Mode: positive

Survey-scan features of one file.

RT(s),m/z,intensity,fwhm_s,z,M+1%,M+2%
811,111.975,9.6e0,4,-,-,-
811,178.991,8.1e0,4,-,-,-
812,539.200,2.2e1,4,-,-,-
812,117.961,1.9e1,5,-,-,-
812,536.195,6.1e0,4,-,-,-
812,110.020,3.2e1,21,-,-,-
812,100.012,1.9e1,11,-,-,-
812,117.966,1.2e1,9,-,-,-
812,109.525,5.1e0,4,-,-,-
813,182.970,4.5e1,6,-,-,-
813,145.963,2.2e1,4,-,-,-
813,108.961,5.1e0,10,-,-,-
814,270.098,1.7e1,4,-,-,-
814,399.320,6.1e0,5,-,-,-
815,101.509,1.2e1,8,-,-,-
815,114.075,6.1e0,6,-,-,-
815,125.968,1.4e1,9,-,-,-
815,138.976,1.1e1,5,-,-,-
815,146.980,6.1e0,5,-,-,-
816,144.988,1.7e1,6,-,-,-
816,101.011,1.1e1,11,-,-,-
816,195.999,9.0e0,6,-,-,-
816,165.994,2.4e1,7,-,-,-
816,291.616,7.1e0,5,-,-,-
818,115.966,3.9e1,10,-,-,-
818,128.955,1.0e1,6,-,-,-
818,163.992,7.1e0,4,-,-,-
818,113.966,3.4e1,8,-,-,-
818,101.074,1.9e1,11,-,-,-
818,302.977,1.7e1,5,-,-,-
818,270.094,1.2e1,6,-,-,-
818,201.004,8.1e0,4,-,-,-
818,108.026,7.1e0,3,-,-,-
819,165.989,1.5e1,4,-,-,-
819,117.959,1.1e1,6,-,-,-
819,290.618,8.1e0,6,-,-,-
819,188.977,5.1e0,8,-,-,-
820,243.893,4.1e1,6,-,-,-
820,137.970,1.0e1,4,-,-,-
820,241.890,2.8e1,6,-,-,-
820,483.275,1.7e1,5,-,-,-
820,304.976,7.1e0,4,-,-,-
820,101.969,6.1e0,4,-,-,-
821,183.969,1.1e1,4,-,-,-
821,185.989,8.1e0,2,-,-,-
821,245.885,1.6e1,7,-,-,-
821,144.996,1.1e1,5,-,-,-
822,526.437,1.0e1,3,-,-,-
822,114.021,9.5e0,5,-,-,-
822,178.993,1.0e1,3,-,-,-
823,149.028,1.2e1,4,-,-,-
823,161.980,6.4e0,5,-,-,-
824,223.993,3.8e1,21,-,-,-
824,246.881,5.3e0,6,-,-,-
824,927.252,5.1e0,4,-,-,-
825,158.962,9.0e0,4,-,-,-
825,124.971,6.2e0,4,-,-,-
827,137.966,1.7e1,3,-,-,-
827,117.960,1.2e1,5,-,-,-
827,702.529,9.1e0,6,-,-,-
827,101.507,1.2e1,12,-,-,-
827,452.419,7.1e0,5,-,-,-
828,115.967,3.0e1,13,-,-,-
829,110.019,2.2e1,5,-,-,-
829,182.194,7.1e0,6,-,-,-
830,138.981,1.7e1,4,-,-,-
830,102.131,8.1e0,5,-,-,-
830,141.958,3.6e1,4,-,-,-
830,178.996,7.4e0,6,-,-,-
831,284.915,2.2e1,3,-,-,-
831,142.995,2.0e1,6,-,-,-
831,140.954,1.6e1,4,-,-,-
831,108.962,5.1e0,6,-,-,-
832,158.959,1.0e1,4,-,-,-
832,570.449,8.1e0,7,-,-,-
832,102.090,8.7e0,14,-,-,-
832,109.524,6.0e0,5,-,-,-
833,145.959,2.9e1,17,-,-,-
833,137.963,1.1e1,5,-,-,-
833,466.443,6.1e0,5,-,-,-
834,165.995,2.1e1,4,-,-,-
834,114.015,8.1e0,7,-,-,-
834,144.986,1.7e1,9,-,-,-
834,606.596,5.3e0,6,-,-,-
835,178.991,1.2e1,3,-,-,-
835,244.890,1.0e1,4,-,-,-
835,125.967,8.1e0,3,-,-,-
835,140.473,5.1e0,6,-,-,-
836,614.487,1.5e1,7,-,-,-
836,101.011,9.1e0,8,-,-,-
836,186.985,3.7e1,7,-,-,-
836,113.967,2.4e1,13,-,-,-
836,156.996,1.3e1,11,-,-,-
837,115.970,3.2e1,3,-,-,-
838,101.075,1.6e1,5,-,-,-
838,634.618,5.1e0,5,-,-,-
839,158.959,8.1e0,3,-,-,-
839,604.567,5.1e0,4,-,-,-
839,141.961,3.6e1,4,-,-,-
840,110.022,2.6e1,4,-,-,-
840,117.964,2.0e1,9,-,-,-
840,244.888,9.1e0,6,-,-,-
840,538.548,7.1e0,5,-,-,-
840,632.622,5.6e0,3,-,-,-
840,110.977,5.2e0,7,-,-,-
841,452.420,1.3e1,3,-,-,-
841,246.876,7.1e0,4,-,-,-
841,639.164,6.1e0,5,-,-,-
842,113.017,4.3e1,44,-,-,-
842,580.581,6.8e0,5,-,-,-
842,101.969,1.0e1,7,-,-,-
843,114.019,1.1e1,5,-,-,-
843,125.971,8.7e0,4,-,-,-
843,102.093,5.2e0,5,-,-,-
843,575.407,1.1e1,4,-,-,-
843,100.957,7.3e0,5,-,-,-
844,746.573,1.2e1,4,-,-,-
844,101.073,2.7e1,24,-,-,-
844,751.523,8.1e0,5,-,-,-
845,165.988,1.6e1,5,-,-,-
845,578.216,1.0e1,5,-,-,-
845,167.986,7.1e0,7,-,-,-
845,223.989,3.6e1,3,-,-,-
845,466.268,2.3e1,6,-,-,-
845,526.434,1.5e1,8,-,-,-
845,124.963,7.1e0,4,-,-,-
846,578.581,9.1e0,4,-,-,-
846,702.522,1.4e1,5,-,-,-
847,311.257,3.1e1,7,-,-,-
847,115.966,2.8e1,14,-,-,-
848,279.230,1.9e1,5,-,-,-
848,541.203,1.5e1,3,-,-,-
848,117.961,1.2e1,12,-,-,-
848,284.915,2.7e1,8,-,-,-
848,241.888,2.1e1,8,-,-,-
848,483.282,1.9e1,5,-,-,-
848,335.154,1.3e1,4,-,-,-
848,352.322,1.3e1,7,-,-,-
849,113.965,1.6e1,8,-,-,-
850,271.096,2.0e1,8,-,-,-
850,102.127,1.2e1,6,-,-,-
850,128.955,6.1e0,5,-,-,-
850,144.982,1.8e1,3,-,-,-
850,487.358,1.0e1,6,-,-,-
851,702.530,1.3e1,5,-,-,-
851,335.147,1.3e1,4,-,-,-
851,480.445,1.1e1,4,-,-,-
851,178.993,8.1e0,5,-,-,-
851,100.957,5.1e0,7,-,-,-
851,102.507,5.1e0,7,-,-,-
852,223.988,3.1e1,3,-,-,-
852,663.431,9.1e0,4,-,-,-
852,312.264,8.1e0,8,-,-,-
852,452.450,6.1e0,5,-,-,-
852,188.979,9.1e0,8,-,-,-
852,114.013,8.3e0,9,-,-,-
853,137.973,1.4e1,5,-,-,-
853,186.987,2.7e1,5,-,-,-
853,552.556,8.1e0,4,-,-,-
854,615.464,6.1e0,5,-,-,-
855,448.256,3.1e1,9,-,-,-
855,290.605,1.3e1,3,-,-,-
855,244.896,8.6e0,7,-,-,-
856,524.508,5.1e0,4,-,-,-
857,112.519,4.0e1,53,-,-,-
857,145.957,3.5e1,3,-,-,-
857,102.513,6.1e0,4,-,-,-
857,213.903,5.1e0,3,-,-,-
857,241.890,2.4e1,5,-,-,-
858,286.908,1.4e1,7,-,-,-
858,144.994,1.3e1,6,-,-,-
858,641.104,5.1e0,4,-,-,-
858,599.395,1.5e1,4,-,-,-
859,633.414,1.1e1,6,-,-,-
859,478.446,9.1e0,3,-,-,-
859,648.656,7.1e0,4,-,-,-
859,137.967,1.0e1,5,-,-,-
860,101.071,2.6e1,12,-,-,-
860,101.011,1.1e1,5,-,-,-
861,284.915,2.6e1,6,-,-,-
861,178.992,1.1e1,6,-,-,-
861,313.276,4.3e1,14,-,-,-
861,492.461,9.4e0,7,-,-,-
861,580.210,7.1e0,5,-,-,-
862,531.386,1.4e1,5,-,-,-
862,506.471,1.1e1,4,-,-,-
862,102.091,9.1e0,6,-,-,-
862,569.600,7.1e0,3,-,-,-
862,165.989,2.3e1,9,-,-,-
863,448.266,2.1e1,5,-,-,-
863,467.259,1.3e1,5,-,-,-
863,258.914,7.1e0,4,-,-,-
864,113.968,1.7e1,10,-,-,-
864,158.970,1.0e1,3,-,-,-
864,245.880,2.8e1,4,-,-,-
864,270.100,2.1e1,6,-,-,-
864,579.571,7.1e0,7,-,-,-
865,112.521,3.7e1,8,1,16,-
865,101.509,1.7e1,4,-,-,-
865,550.534,1.0e1,6,-,-,-
